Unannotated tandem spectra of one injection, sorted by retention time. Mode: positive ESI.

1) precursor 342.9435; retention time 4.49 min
142.0810 (51.0)
152.0575 (44.8)
181.0654 (47.9)
187.0351 (53.1)
195.0785 (47.9)
205.0647 (63.5)
210.1417 (51.0)
223.0789 (100.0)
241.0835 (83.3)
253.1676 (56.2)
264.0555 (52.1)
266.0969 (47.9)
268.1951 (47.9)
268.8800 (46.9)

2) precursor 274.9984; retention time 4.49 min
121.0367 (52.7)
123.0374 (48.3)
141.0722 (48.3)
144.0378 (37.4)
149.0218 (100.0)
163.1164 (37.4)
166.0681 (35.2)
170.0725 (43.9)
171.0238 (54.9)
177.1367 (48.3)
195.0852 (49.4)
228.9429 (41.7)
259.0952 (36.3)
263.1410 (57.1)

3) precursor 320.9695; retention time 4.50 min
109.0500 (31.1)
140.9375 (30.5)
152.0722 (24.4)
166.0853 (37.2)
178.0702 (27.4)
187.0381 (28.7)
195.0804 (47.6)
199.0796 (33.5)
222.9002 (25.6)
223.0753 (100.0)
224.0771 (51.8)
239.0839 (31.7)
241.0841 (37.2)
262.1443 (31.7)

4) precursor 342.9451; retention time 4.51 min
135.0763 (49.4)
157.1030 (48.3)
159.1175 (56.1)
159.8515 (60.4)
167.0854 (100.0)
168.0954 (56.1)
183.1093 (54.9)
198.9225 (56.1)
207.1205 (52.7)
211.1239 (63.7)
219.1102 (60.4)
233.0539 (65.9)
268.1776 (82.4)
268.8802 (50.5)

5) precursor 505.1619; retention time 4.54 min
166.8748 (95.8)
258.8651 (100.0)
296.9897 (77.1)
313.2409 (56.3)
331.2168 (87.5)
337.8456 (70.9)
340.0624 (58.3)
371.2341 (79.2)
390.2542 (56.3)
393.2993 (79.2)
395.1922 (58.3)
401.8113 (62.5)
410.0395 (97.9)
495.3168 (62.5)

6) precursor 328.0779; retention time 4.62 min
108.0217 (26.3)
125.0236 (32.2)
156.9484 (28.7)
181.0844 (30.4)
182.0965 (28.1)
196.1121 (36.8)
224.1115 (31.0)
224.1433 (28.1)
238.1311 (39.8)
252.1315 (39.8)
266.1491 (26.9)
268.1683 (100.0)
268.2019 (38.0)
310.1809 (35.1)

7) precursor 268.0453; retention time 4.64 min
103.0251 (33.4)
120.0535 (20.9)
123.0707 (17.6)
126.0415 (16.9)
133.0650 (16.9)
134.1528 (17.9)
143.0841 (18.6)
147.0875 (19.9)
150.0915 (100.0)
151.0715 (16.9)
158.0942 (17.9)
166.1226 (16.6)
173.1179 (16.9)
212.9703 (20.6)

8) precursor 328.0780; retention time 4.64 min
150.9725 (36.1)
174.1696 (36.8)
182.0956 (39.8)
195.1012 (36.1)
196.1093 (36.1)
197.1179 (42.8)
201.0675 (39.8)
212.1042 (39.8)
221.1221 (38.4)
225.1147 (99.3)
225.1523 (35.3)
268.1690 (100.0)
269.1579 (36.1)
310.1778 (51.1)

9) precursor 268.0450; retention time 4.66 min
126.0380 (27.4)
126.9042 (20.3)
132.0653 (19.0)
133.0619 (35.4)
133.0883 (20.7)
138.1247 (19.4)
150.0916 (100.0)
151.0894 (19.8)
161.1221 (19.0)
166.1213 (75.5)
167.9895 (21.5)
189.1533 (22.8)
191.1337 (22.8)
208.0781 (20.3)

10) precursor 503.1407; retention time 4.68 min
188.0595 (56.3)
190.9229 (67.3)
214.9525 (74.6)
243.0795 (89.1)
250.1807 (56.3)
265.1011 (63.6)
298.9851 (100.0)
302.0974 (50.9)
310.9934 (89.1)
332.8484 (89.1)
343.2512 (65.5)
383.2628 (74.6)
405.0444 (69.1)
486.0839 (70.9)

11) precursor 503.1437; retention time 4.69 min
128.9481 (100.0)
135.0044 (84.3)
135.1131 (78.4)
163.1850 (72.5)
228.0252 (80.4)
240.2268 (78.4)
250.1680 (72.5)
252.1835 (60.8)
280.1803 (64.7)
343.1699 (66.6)
343.2620 (62.7)
358.7391 (70.6)
427.1808 (76.4)
501.5094 (76.4)

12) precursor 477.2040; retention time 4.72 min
133.9865 (20.5)
196.8225 (17.4)
209.1272 (16.9)
228.0101 (26.1)
232.7467 (17.4)
243.1010 (17.9)
250.0797 (22.6)
250.1772 (100.0)
251.1005 (21.5)
251.1807 (38.5)
297.2357 (15.9)
323.2091 (17.4)
378.8761 (16.4)
398.1322 (24.6)

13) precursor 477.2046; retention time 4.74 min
106.9527 (11.5)
124.9900 (13.6)
129.1403 (10.4)
187.9368 (12.3)
201.8609 (9.4)
207.2349 (8.9)
217.0820 (8.1)
232.2098 (14.6)
250.1761 (100.0)
251.1824 (21.9)
291.2140 (8.4)
374.9044 (10.2)
381.1305 (8.1)
405.0323 (13.6)

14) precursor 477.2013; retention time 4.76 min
204.0616 (13.1)
210.1393 (8.7)
226.1274 (10.4)
228.2603 (8.9)
229.0970 (9.2)
248.1141 (9.9)
250.1792 (100.0)
251.1788 (46.4)
253.1713 (9.4)
296.8525 (11.2)
343.0602 (9.2)
364.0409 (8.9)
392.1595 (9.9)
475.3048 (8.7)

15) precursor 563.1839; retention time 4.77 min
138.8592 (63.5)
241.8311 (65.4)
249.0084 (67.3)
294.2043 (80.8)
332.8597 (80.8)
333.1176 (86.6)
369.2007 (71.2)
382.1385 (88.5)
428.2399 (90.4)
448.9668 (67.3)
472.1059 (100.0)
490.8576 (69.2)
515.0164 (65.4)
538.6924 (84.6)

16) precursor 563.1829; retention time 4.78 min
153.0559 (62.5)
155.0940 (62.5)
158.9596 (64.1)
238.9551 (67.2)
250.1812 (62.5)
260.9186 (59.4)
265.2929 (65.6)
307.1173 (64.1)
331.0067 (70.3)
339.2994 (84.4)
424.2418 (76.6)
436.9825 (100.0)
478.5538 (57.8)
491.4354 (57.8)

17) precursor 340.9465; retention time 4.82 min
95.0818 (17.1)
95.9747 (14.3)
107.9679 (11.3)
136.9798 (16.7)
145.0405 (18.1)
165.1641 (31.4)
183.1713 (10.6)
223.0699 (11.3)
239.9435 (11.6)
240.2299 (100.0)
241.2339 (9.9)
242.8316 (7.2)
246.9553 (11.9)

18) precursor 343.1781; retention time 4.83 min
109.0980 (10.4)
176.9623 (9.4)
183.1727 (11.1)
190.7831 (7.2)
192.0359 (11.1)
228.9735 (3.2)
240.2304 (100.0)
241.2359 (11.4)
242.2305 (8.2)
274.0518 (8.7)
281.9628 (7.9)
286.8801 (14.6)
305.1393 (5.2)
340.3560 (11.4)

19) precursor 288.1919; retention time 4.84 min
102.0898 (49.0)
110.1044 (56.6)
119.9249 (48.1)
129.0705 (35.8)
137.1151 (34.9)
144.9966 (100.0)
164.0102 (33.0)
176.9888 (43.4)
181.0176 (35.8)
200.1063 (42.5)
206.9919 (29.2)
243.0086 (34.9)
244.7367 (10.4)
284.1426 (24.5)

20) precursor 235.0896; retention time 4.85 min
103.0537 (46.3)
105.0697 (100.0)
107.0868 (91.1)
115.0546 (34.0)
117.0691 (34.3)
119.0869 (67.9)
123.1204 (38.4)
131.0862 (46.6)
133.1007 (41.8)
135.0786 (88.0)
145.1030 (42.5)
147.0834 (38.8)
147.1176 (33.2)
217.1566 (41.8)

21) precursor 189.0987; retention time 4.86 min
105.0035 (52.2)
105.0724 (81.7)
106.0226 (57.4)
107.0517 (41.7)
117.0673 (49.6)
118.0341 (45.2)
130.0786 (49.6)
133.0314 (38.3)
133.1053 (100.0)
138.0044 (39.1)
145.1029 (38.3)
148.1225 (46.1)
162.0813 (40.9)
176.9041 (38.3)

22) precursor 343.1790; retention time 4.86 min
106.0717 (29.9)
138.9905 (34.2)
141.0701 (30.8)
183.1715 (41.0)
191.0058 (33.3)
199.1418 (33.3)
219.0869 (40.2)
240.2319 (100.0)
241.2403 (35.9)
257.0909 (28.2)
297.1448 (41.9)
298.1588 (37.6)
299.1509 (46.1)
327.1579 (29.9)

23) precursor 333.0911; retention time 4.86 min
117.0781 (54.6)
119.0894 (47.4)
142.0718 (45.4)
156.0919 (46.4)
159.1227 (100.0)
161.0971 (45.4)
161.1300 (46.4)
163.1472 (45.4)
189.1263 (49.5)
189.1728 (40.2)
191.1406 (43.3)
199.1137 (39.2)
246.1242 (41.2)
275.1570 (100.0)

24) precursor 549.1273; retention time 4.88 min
140.0460 (4.8)
150.9554 (5.3)
182.0446 (5.6)
199.7798 (4.7)
239.0324 (4.4)
275.1632 (10.0)
279.1256 (9.0)
295.0958 (5.2)
296.1294 (4.4)
297.1436 (100.0)
298.1492 (16.4)
319.0692 (4.4)
433.2005 (5.9)
531.5056 (5.9)

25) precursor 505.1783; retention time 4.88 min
119.0879 (16.2)
133.1022 (25.2)
135.0810 (29.1)
147.1170 (23.1)
153.0917 (24.5)
161.1325 (23.8)
163.1488 (19.2)
178.9776 (15.6)
179.1045 (20.1)
189.1651 (100.0)
190.1691 (20.8)
217.1592 (47.8)
218.1593 (26.3)
235.1688 (57.0)

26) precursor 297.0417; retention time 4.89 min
105.0004 (84.3)
214.1483 (31.4)
217.0795 (72.5)
239.0320 (96.1)
241.0394 (64.7)
280.1377 (100.0)
289.0145 (64.7)

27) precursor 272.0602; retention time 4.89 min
105.0697 (80.7)
119.0829 (72.0)
122.0286 (54.8)
134.1051 (100.0)
157.0283 (49.5)
165.0287 (60.2)
167.0882 (57.0)
173.0185 (50.5)
189.8989 (50.5)
191.0361 (51.6)
199.1502 (55.9)
223.0462 (61.3)
252.1494 (61.3)
261.1211 (51.6)

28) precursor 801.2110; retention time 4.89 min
251.1959 (17.9)
277.1079 (22.2)
280.2243 (25.1)
295.1199 (17.9)
295.1848 (18.8)
297.1446 (100.0)
298.1445 (56.5)
443.0402 (24.2)
464.9287 (17.9)
514.6098 (26.6)
517.2322 (23.2)
547.2838 (20.8)
549.3030 (18.8)
551.1105 (19.8)

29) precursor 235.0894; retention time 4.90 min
95.0869 (24.5)
103.0523 (20.7)
105.0715 (76.5)
107.0872 (44.5)
108.0868 (27.6)
117.0712 (38.8)
119.0857 (100.0)
129.0696 (45.7)
133.1021 (34.4)
135.0825 (46.3)
143.0885 (33.8)
147.1180 (33.2)
163.1474 (26.1)
189.1655 (21.3)

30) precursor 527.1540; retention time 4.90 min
111.9330 (18.5)
123.1171 (19.8)
127.0749 (21.0)
135.0071 (31.5)
171.1049 (17.2)
192.0801 (16.8)
235.1951 (21.0)
275.1613 (100.0)
276.1674 (25.6)
290.0712 (17.7)
297.1392 (18.5)
345.1794 (19.8)
499.0757 (16.8)
525.2990 (23.1)

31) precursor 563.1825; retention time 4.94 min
146.1042 (51.5)
171.0968 (37.8)
174.8714 (34.9)
226.9598 (45.6)
345.7411 (38.8)
347.1933 (33.0)
369.9691 (38.8)
382.0483 (45.6)
386.1595 (34.9)
424.3394 (38.8)
479.9211 (40.8)
498.2882 (42.7)
561.3589 (100.0)
561.4696 (37.8)

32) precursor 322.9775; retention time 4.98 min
152.0528 (41.1)
176.0632 (54.2)
177.0681 (44.8)
178.0740 (37.4)
179.0866 (45.8)
181.0576 (100.0)
186.0975 (30.8)
194.9594 (34.6)
195.0841 (39.3)
206.0679 (40.2)
213.0951 (35.5)
223.0827 (35.5)
225.0928 (33.6)
230.8867 (55.1)

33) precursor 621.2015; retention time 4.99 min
124.0841 (100.0)
158.9571 (58.2)
172.1060 (67.1)
315.0963 (58.2)
315.9483 (56.7)
353.9536 (76.1)
360.9486 (55.2)
378.8888 (53.7)
411.1726 (56.7)
412.8572 (91.0)
424.8527 (53.7)
484.8000 (55.2)
580.8909 (67.1)
590.6790 (58.2)

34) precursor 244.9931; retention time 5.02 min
117.0630 (37.8)
118.0730 (26.5)
131.0502 (21.6)
133.0279 (23.8)
143.9233 (30.8)
152.0651 (24.3)
154.9873 (23.8)
159.0429 (100.0)
160.0430 (26.0)
183.0401 (24.9)
185.0050 (22.2)
187.0410 (45.9)
188.0349 (23.8)
219.0868 (22.7)

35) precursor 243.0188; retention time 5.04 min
103.0515 (30.4)
105.0335 (27.1)
121.0279 (11.3)
131.0485 (18.0)
135.0184 (12.6)
145.0611 (10.3)
149.0222 (10.5)
155.0535 (11.5)
159.0431 (100.0)
160.0477 (27.1)
183.0509 (12.2)
187.0389 (68.6)
188.0524 (14.5)
197.0958 (11.3)

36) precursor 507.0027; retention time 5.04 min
184.9397 (12.7)
209.0213 (100.0)
227.0292 (15.2)
241.8492 (14.9)
247.0989 (15.9)
264.1913 (13.0)
265.0833 (61.9)
265.2146 (15.6)
266.0854 (12.4)
267.0848 (14.0)
273.9129 (13.6)
331.2016 (14.3)
374.3845 (13.3)
392.2414 (14.3)

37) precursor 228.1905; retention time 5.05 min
95.0798 (84.6)
113.9783 (100.0)
121.1199 (90.4)
154.1063 (75.0)
160.9403 (94.2)
162.9487 (65.4)
166.9593 (92.3)

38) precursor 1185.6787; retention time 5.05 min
158.9593 (17.1)
174.9450 (16.3)
209.0191 (66.3)
210.0234 (27.5)
227.0287 (19.4)
250.8265 (14.3)
265.0822 (100.0)
266.0855 (50.8)
298.1392 (19.4)
508.8505 (15.5)
647.7916 (20.2)
730.1167 (14.7)
789.5982 (14.3)
857.9545 (15.9)

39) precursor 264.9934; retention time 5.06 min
101.9493 (34.4)
134.9421 (26.9)
135.1364 (11.8)
137.9434 (37.0)
146.0271 (40.3)
185.9534 (47.1)
199.0235 (49.6)
204.2091 (4.2)
209.0226 (100.0)
212.9322 (39.5)
239.0562 (37.8)

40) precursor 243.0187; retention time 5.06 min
101.8609 (9.0)
103.0546 (26.6)
105.0322 (27.2)
130.0693 (9.7)
131.0470 (17.7)
141.0728 (15.1)
146.0714 (11.7)
155.0519 (20.8)
159.0443 (100.0)
160.0455 (30.7)
161.0514 (13.1)
183.0481 (15.8)
187.0384 (51.1)
201.0521 (13.1)

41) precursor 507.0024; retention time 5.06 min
112.9141 (9.3)
184.0557 (7.8)
189.0000 (9.3)
207.2607 (11.0)
208.9375 (8.0)
209.0196 (97.9)
210.0244 (15.5)
264.1331 (9.3)
264.1892 (16.6)
265.0825 (100.0)
266.0831 (28.8)
283.0999 (8.8)
354.7847 (8.0)
505.3337 (14.8)

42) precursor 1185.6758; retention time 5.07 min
138.9738 (8.6)
162.9944 (8.0)
208.9921 (7.6)
209.0231 (39.1)
210.0237 (7.8)
226.9597 (8.6)
264.2010 (7.4)
265.0828 (100.0)
266.0858 (41.8)
488.8567 (7.2)
640.8452 (7.4)
680.2326 (7.6)
833.3574 (8.2)
1100.9141 (6.8)

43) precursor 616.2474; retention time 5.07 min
134.0281 (61.7)
223.0756 (75.0)
233.1783 (68.3)
250.9872 (73.3)
282.8787 (68.3)
289.0072 (65.0)
348.2509 (60.0)
357.1504 (66.7)
372.8457 (73.3)
373.2004 (78.3)
459.1909 (63.3)
487.3309 (56.7)
502.3346 (100.0)
584.7626 (78.3)

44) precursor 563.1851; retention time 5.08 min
120.9907 (82.7)
208.9029 (63.5)
232.8563 (73.1)
258.9863 (80.8)
260.9052 (71.2)
263.1604 (96.2)
265.0752 (71.2)
303.2123 (100.0)
324.2592 (69.2)
339.9846 (88.5)
401.7905 (67.3)
523.1318 (63.5)
545.2939 (86.5)
546.9311 (65.4)

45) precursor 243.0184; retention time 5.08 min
109.9499 (13.5)
112.9967 (13.8)
126.0449 (13.3)
131.0514 (21.4)
142.9913 (15.4)
155.0464 (24.1)
159.0440 (100.0)
160.0429 (14.1)
178.0749 (26.3)
179.0797 (17.9)
183.0424 (15.2)
187.0370 (46.9)
188.0396 (21.4)
196.0809 (13.8)

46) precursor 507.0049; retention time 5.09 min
163.1446 (19.4)
209.0207 (100.0)
210.0273 (31.0)
211.0258 (15.9)
237.2321 (16.7)
264.1949 (14.7)
265.0808 (46.9)
266.0879 (17.1)
266.1752 (17.8)
267.0851 (17.1)
267.1632 (15.5)
300.9055 (15.5)
325.2669 (18.6)
407.8577 (16.3)

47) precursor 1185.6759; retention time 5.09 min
95.8831 (9.0)
133.0187 (10.1)
135.9707 (9.0)
205.2060 (8.1)
209.0214 (22.6)
210.0266 (7.8)
233.2334 (9.2)
265.0814 (100.0)
266.0846 (29.3)
462.3187 (7.6)
529.0304 (9.0)
677.0914 (10.1)
933.8874 (7.8)
957.8815 (8.3)

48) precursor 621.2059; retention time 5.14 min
121.9252 (28.1)
209.1246 (25.3)
231.1104 (26.7)
270.1512 (25.8)
357.2037 (23.0)
404.9767 (23.0)
431.8796 (26.3)
461.0911 (23.0)
475.7578 (23.0)
493.8202 (27.2)
505.3148 (23.5)
551.1072 (35.0)
565.1145 (36.9)
619.3986 (100.0)

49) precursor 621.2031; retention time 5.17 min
154.0126 (27.9)
223.1354 (29.7)
243.1761 (21.8)
318.1312 (38.8)
333.9206 (24.9)
338.1088 (21.8)
342.7873 (21.8)
443.8028 (26.7)
448.0602 (26.7)
476.4703 (22.4)
542.0416 (30.3)
619.3885 (100.0)
619.4088 (27.3)
619.4155 (64.3)

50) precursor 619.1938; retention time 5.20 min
125.9377 (56.5)
133.9774 (57.9)
154.0992 (62.3)
253.0002 (55.0)
310.8992 (50.7)
321.2308 (59.4)
356.8953 (71.0)
388.2397 (100.0)
433.0431 (49.2)
470.9907 (49.2)
473.1572 (46.3)
563.9586 (50.7)
570.9706 (56.5)
577.1219 (47.8)

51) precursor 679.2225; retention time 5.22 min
107.9597 (66.1)
241.0425 (75.0)
265.1114 (62.5)
295.1438 (71.4)
318.8488 (73.2)
320.8279 (66.1)
330.9270 (67.9)
409.8016 (66.1)
534.3542 (100.0)
575.1108 (73.2)
582.3837 (73.2)
617.0635 (67.9)
621.4169 (66.1)
629.8848 (69.6)

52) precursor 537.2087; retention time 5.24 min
176.0711 (50.0)
181.0630 (55.6)
195.0511 (61.1)
233.0267 (55.6)
245.0418 (50.0)
274.0710 (63.9)
304.0644 (56.9)
307.0334 (55.6)
308.0294 (100.0)
350.0886 (51.4)
374.0154 (51.4)
385.0695 (62.5)
401.2288 (72.2)
517.1818 (68.1)

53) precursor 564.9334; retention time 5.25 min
115.0732 (37.2)
135.0001 (39.8)
162.0458 (34.5)
257.9915 (39.8)
304.3158 (35.4)
331.7819 (52.2)
351.2887 (34.5)
354.2755 (42.5)
375.9077 (32.7)
436.9688 (37.2)
448.0939 (45.1)
489.1259 (31.9)
506.3177 (31.9)
563.3754 (100.0)

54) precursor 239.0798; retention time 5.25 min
103.0577 (40.6)
141.1102 (28.1)
143.1079 (24.0)
152.0636 (100.0)
153.0632 (41.7)
165.0676 (24.0)
166.0756 (57.3)
166.1017 (36.5)
167.0830 (30.2)
177.0663 (52.1)
197.0380 (39.6)
209.0586 (38.5)

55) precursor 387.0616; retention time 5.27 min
98.9811 (22.8)
140.0648 (25.7)
163.0887 (29.7)
171.0215 (35.6)
175.0125 (100.0)
208.0900 (38.6)
223.1532 (24.8)
225.1108 (60.4)
234.0609 (46.5)
236.1452 (30.7)
237.1157 (39.6)
275.0708 (39.6)
302.8455 (37.6)
328.8772 (26.7)

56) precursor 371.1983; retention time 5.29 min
147.0949 (18.7)
164.8601 (33.2)
184.9131 (23.5)
207.0607 (19.3)
211.2082 (20.3)
212.9879 (21.4)
266.8386 (30.0)
268.2627 (100.0)
269.2669 (36.9)
288.2910 (22.5)
314.2139 (18.7)
315.0683 (30.0)
315.1927 (40.1)
369.4226 (19.3)

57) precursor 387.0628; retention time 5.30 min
157.0060 (37.3)
175.0144 (100.0)
176.0132 (36.3)
197.9388 (35.3)
246.0525 (63.7)
247.2184 (44.1)
249.7691 (20.6)
256.8996 (39.2)
262.0322 (38.2)
276.1382 (45.1)
285.1400 (33.3)
303.0952 (35.3)
385.3082 (31.4)

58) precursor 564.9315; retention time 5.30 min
153.8893 (54.1)
154.0918 (46.9)
184.0454 (36.7)
213.9504 (34.7)
231.1501 (34.7)
304.0002 (44.9)
304.9379 (40.8)
321.1275 (35.7)
330.1384 (54.1)
420.0994 (40.8)
436.9664 (41.8)
455.9648 (53.1)
521.0684 (44.9)
563.3649 (100.0)

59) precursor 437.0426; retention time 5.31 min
181.0228 (100.0)
188.8880 (35.3)
205.8450 (9.8)
212.0330 (76.5)
221.9506 (72.6)
245.0893 (35.3)
289.1360 (64.7)
296.8213 (70.6)
303.1086 (45.1)
303.3616 (45.1)
304.9037 (31.4)
318.9054 (64.7)
330.0547 (54.9)

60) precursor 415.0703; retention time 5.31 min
98.9830 (16.2)
104.0683 (21.5)
107.0846 (14.2)
119.0867 (100.0)
120.0687 (17.8)
120.0905 (5.7)
120.9514 (8.9)
133.0645 (18.2)
203.2037 (24.7)
348.9721 (3.2)
377.1240 (13.8)
378.8691 (9.7)

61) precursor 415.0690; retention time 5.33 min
103.0474 (4.9)
104.0611 (6.6)
107.0864 (11.2)
111.0460 (4.3)
117.0707 (7.7)
118.8656 (4.6)
119.0306 (3.9)
119.0857 (100.0)
120.0895 (15.6)
122.0944 (4.3)
133.0655 (7.1)
135.0814 (14.2)
145.0979 (4.0)
345.2783 (4.6)

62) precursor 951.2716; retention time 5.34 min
166.8076 (9.8)
254.0995 (10.3)
282.0559 (10.8)
342.9158 (10.1)
395.3497 (19.8)
434.7214 (9.3)
437.1954 (100.0)
438.1927 (28.6)
439.1771 (9.3)
455.2034 (11.9)
483.1179 (9.5)
610.1456 (9.5)
720.0682 (14.6)
751.1209 (10.8)

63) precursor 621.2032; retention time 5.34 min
178.0147 (84.4)
198.1036 (71.1)
346.2038 (71.1)
354.1178 (100.0)
355.1822 (71.1)
360.9292 (68.9)
437.1895 (82.2)
453.1887 (95.6)
472.1785 (86.7)
481.2649 (66.6)
537.4125 (84.4)
547.2570 (68.9)
565.1184 (71.1)
573.1492 (97.8)

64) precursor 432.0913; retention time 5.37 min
106.9590 (27.5)
107.0859 (100.0)
119.0868 (37.4)
120.0905 (35.9)
124.9946 (36.6)
135.0790 (67.2)
159.1100 (30.5)
171.1151 (33.6)
183.9938 (28.2)
191.0359 (40.5)
248.1044 (41.2)
313.2299 (32.8)
354.0056 (28.2)
430.3176 (22.1)

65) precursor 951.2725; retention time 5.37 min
264.9232 (11.8)
306.1063 (11.0)
311.2921 (10.4)
361.8980 (10.7)
367.9087 (10.4)
372.8498 (10.7)
389.6916 (10.4)
437.1928 (100.0)
438.1978 (57.8)
494.8246 (9.9)
496.8322 (10.4)
563.2397 (10.1)
676.2213 (9.9)
878.7752 (16.7)

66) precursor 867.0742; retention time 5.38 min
107.9658 (8.2)
275.7542 (7.1)
288.0270 (7.4)
308.8773 (7.6)
333.0662 (8.0)
410.6558 (7.4)
436.2750 (7.7)
437.2040 (6.8)
453.1650 (100.0)
454.1682 (40.5)
455.1683 (29.3)
456.1698 (12.2)
500.3920 (7.3)
631.7737 (7.3)

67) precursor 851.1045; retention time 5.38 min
187.9919 (5.6)
236.8030 (5.8)
266.0452 (7.1)
273.9460 (6.2)
289.7353 (9.5)
329.1477 (8.7)
392.9475 (5.9)
415.2502 (6.4)
437.1917 (100.0)
438.1946 (60.8)
439.1493 (5.9)
439.2068 (10.6)
556.9844 (6.6)
785.4489 (8.0)

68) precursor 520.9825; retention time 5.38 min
150.9821 (53.7)
153.0015 (32.6)
156.9458 (50.5)
158.9669 (37.9)
223.0074 (44.2)
279.0558 (34.7)
280.0707 (35.8)
291.0716 (48.4)
417.2115 (40.0)
431.0693 (43.2)
437.1827 (100.0)
438.2060 (41.1)
501.0867 (43.2)
519.3113 (49.5)

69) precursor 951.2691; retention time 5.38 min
133.9890 (15.0)
181.0870 (20.1)
232.2100 (14.3)
310.2921 (12.6)
350.7850 (13.6)
437.1945 (100.0)
438.1970 (18.4)
439.1940 (20.4)
440.1789 (13.9)
509.0618 (13.6)
537.3897 (13.3)
550.8622 (18.7)
665.0319 (12.9)
837.5286 (14.3)

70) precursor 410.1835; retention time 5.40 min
102.0742 (75.5)
161.0190 (90.6)
175.9156 (56.6)
197.0076 (77.3)
243.9125 (67.9)
256.8710 (94.3)
260.9959 (79.2)
298.0129 (100.0)
326.7983 (45.3)
329.1376 (58.5)
359.2533 (62.2)
380.2890 (66.0)

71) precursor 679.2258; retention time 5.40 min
244.9144 (42.6)
259.0063 (54.6)
280.9013 (31.5)
294.1055 (34.3)
339.1311 (36.1)
384.1216 (35.2)
397.1812 (39.8)
417.9037 (44.4)
428.1372 (32.4)
437.1806 (63.9)
438.1849 (38.9)
471.7992 (31.5)
482.8393 (34.3)
677.4391 (100.0)

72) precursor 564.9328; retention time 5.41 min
117.0998 (37.9)
166.9366 (32.8)
178.9138 (29.3)
250.1720 (30.2)
268.8546 (31.0)
364.9454 (41.4)
380.8326 (31.9)
394.1724 (44.0)
425.9820 (33.6)
437.2076 (100.0)
438.9735 (33.6)
520.8870 (29.3)
562.3391 (31.0)
563.3771 (34.5)

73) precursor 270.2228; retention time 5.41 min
133.0648 (78.1)
133.1222 (26.0)
153.0141 (43.8)
156.9736 (17.8)
158.1900 (100.0)
174.8165 (42.5)
179.0842 (64.4)
234.0460 (46.6)
251.0794 (21.9)
252.0864 (63.0)

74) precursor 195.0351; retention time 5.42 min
95.0484 (51.4)
117.0395 (11.7)
117.0697 (37.8)
121.0257 (100.0)
121.0458 (41.4)
140.0086 (47.8)
149.0640 (29.7)
157.0859 (4.5)

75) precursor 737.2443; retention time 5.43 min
135.0073 (85.1)
166.0276 (85.1)
201.1271 (91.5)
368.9029 (80.9)
369.9587 (87.3)
402.8138 (78.7)
426.8083 (100.0)
456.8412 (83.0)
484.0430 (78.7)
517.2190 (91.5)
538.2128 (80.9)
541.3062 (100.0)
565.1370 (80.9)
595.7894 (78.7)

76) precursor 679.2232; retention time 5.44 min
117.9197 (52.3)
141.9534 (29.5)
182.0610 (37.1)
205.0838 (30.3)
218.9577 (44.7)
268.1634 (31.1)
286.9884 (45.5)
321.0851 (46.2)
371.8561 (30.3)
388.1736 (35.6)
432.9278 (40.9)
437.1883 (100.0)
565.1322 (31.8)
677.4445 (81.1)

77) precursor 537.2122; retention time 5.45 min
225.1048 (94.3)
263.0413 (100.0)
280.0709 (92.3)
304.3331 (80.8)
334.8741 (67.3)
341.0317 (96.2)
344.1408 (75.0)
353.0889 (76.9)
355.0288 (75.0)
356.8913 (80.8)
358.1256 (75.0)
417.4231 (100.0)
473.0919 (82.7)
493.1660 (78.8)

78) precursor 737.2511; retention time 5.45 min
130.9949 (59.7)
290.8986 (100.0)
329.1009 (64.9)
337.9258 (75.4)
373.0306 (80.7)
400.9098 (93.0)
406.9900 (59.7)
421.8957 (96.5)
427.9224 (61.4)
456.8317 (73.7)
565.1309 (63.1)
589.3976 (77.2)
622.9952 (63.1)
727.6136 (66.6)

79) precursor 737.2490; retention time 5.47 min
129.9854 (66.1)
197.9889 (100.0)
204.9408 (94.9)
226.9388 (66.1)
308.9297 (72.9)
311.8400 (67.8)
324.8684 (69.5)
338.7419 (96.6)
407.8494 (76.2)
438.2060 (64.4)
442.9056 (78.0)
476.1181 (76.2)
634.6634 (67.8)
645.5044 (69.5)

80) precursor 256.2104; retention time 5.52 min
143.0866 (100.0)
170.0937 (75.0)
185.1026 (78.6)
231.0261 (17.9)

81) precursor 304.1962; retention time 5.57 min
103.1203 (12.0)
109.1500 (20.7)
148.0812 (19.2)
149.0346 (18.3)
176.8881 (17.3)
207.1808 (16.3)
212.2377 (100.0)
212.9354 (3.4)
212.9877 (13.9)
213.2410 (62.5)
275.1499 (11.5)
297.0512 (7.7)
302.1358 (8.7)

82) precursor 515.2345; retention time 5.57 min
133.0279 (59.3)
143.0222 (74.6)
161.0036 (76.3)
192.0717 (54.2)
226.9450 (66.1)
260.0832 (55.9)
273.1825 (61.0)
290.0642 (66.1)
298.9167 (55.9)
322.8808 (66.1)
413.1321 (100.0)
481.1869 (64.4)
498.2620 (72.9)
512.3320 (54.2)

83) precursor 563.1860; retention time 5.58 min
220.9396 (81.0)
230.9442 (67.2)
264.9265 (58.6)
265.1955 (62.1)
276.8792 (56.9)
277.8968 (74.1)
296.2251 (62.1)
328.0043 (100.0)
337.1140 (98.3)
338.0978 (58.6)
340.2274 (69.0)
453.1469 (77.6)
555.4218 (72.4)
561.3853 (77.6)

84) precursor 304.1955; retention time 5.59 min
162.9694 (24.4)
171.8528 (32.5)
196.0002 (20.6)
212.1724 (8.8)
212.2375 (100.0)
213.1708 (6.2)
213.2435 (46.9)
214.8595 (28.8)
216.0983 (8.1)
233.9453 (23.8)
290.2169 (3.1)

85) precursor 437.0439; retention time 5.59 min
143.0366 (70.8)
156.9435 (45.8)
158.9973 (25.0)
221.0829 (38.9)
226.0406 (61.1)
258.8907 (41.7)
261.1597 (45.8)
303.1193 (100.0)
338.1126 (33.3)
347.0715 (70.8)
364.8995 (40.3)
375.0324 (62.5)
392.1357 (66.6)
420.2379 (33.3)

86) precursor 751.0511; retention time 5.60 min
161.0088 (21.3)
199.0154 (27.5)
327.9360 (18.4)
337.1071 (29.5)
353.7028 (19.3)
384.8901 (16.9)
410.9346 (18.8)
437.1951 (100.0)
438.1763 (35.7)
438.2077 (25.1)
486.0542 (21.7)
496.0346 (23.7)
578.1696 (22.2)
667.7815 (17.4)

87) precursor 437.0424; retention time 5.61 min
117.0415 (87.3)
117.0953 (69.1)
151.0752 (78.2)
155.0567 (70.9)
199.0631 (78.2)
200.9122 (74.6)
223.8793 (58.2)
268.1271 (83.6)
275.0971 (100.0)
303.1192 (74.6)
319.8517 (58.2)
337.1100 (61.9)
354.0958 (67.3)
428.9525 (60.0)

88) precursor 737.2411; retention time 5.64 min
156.9458 (41.3)
291.2413 (45.7)
292.0264 (50.0)
318.1273 (43.5)
383.9764 (41.3)
469.0095 (41.3)
535.0897 (44.6)
551.1097 (42.4)
577.7763 (50.0)
590.2091 (45.7)
634.3423 (58.7)
653.6354 (40.2)
734.6413 (43.5)
735.4813 (100.0)

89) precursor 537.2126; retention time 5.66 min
265.9673 (60.9)
302.0077 (86.9)
307.0681 (71.7)
322.0515 (69.5)
337.0189 (63.0)
337.8635 (69.5)
353.1337 (82.6)
368.4091 (60.9)
378.1412 (78.3)
378.8188 (86.9)
405.1650 (80.4)
421.2254 (54.3)
437.0362 (100.0)
523.9429 (89.1)

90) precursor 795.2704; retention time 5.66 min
364.1657 (78.6)
378.3773 (85.7)
420.9191 (95.2)
437.2109 (80.9)
438.2144 (78.6)
510.0998 (85.7)
537.3991 (97.6)
564.8469 (80.9)
584.2242 (78.6)
591.1672 (76.2)
622.2849 (100.0)
698.3069 (83.3)
780.6761 (85.7)
785.1312 (100.0)

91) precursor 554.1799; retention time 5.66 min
165.0746 (27.7)
213.0108 (25.5)
223.0743 (29.2)
241.0762 (28.5)
263.0586 (37.2)
263.0799 (36.5)
271.0483 (26.3)
275.8997 (27.7)
280.9208 (28.5)
311.1762 (27.0)
313.0788 (100.0)
318.8521 (27.7)
357.1507 (32.8)
473.2044 (27.7)

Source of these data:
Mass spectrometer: maXis
This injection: run type: standard; extract: methanol; method: Bruker maXis qTOF, C18, positive ESI, data-dependent MS/MS; material: ELEGANTISSINE
Project: Pretwick Phytochemical Library (NIH)
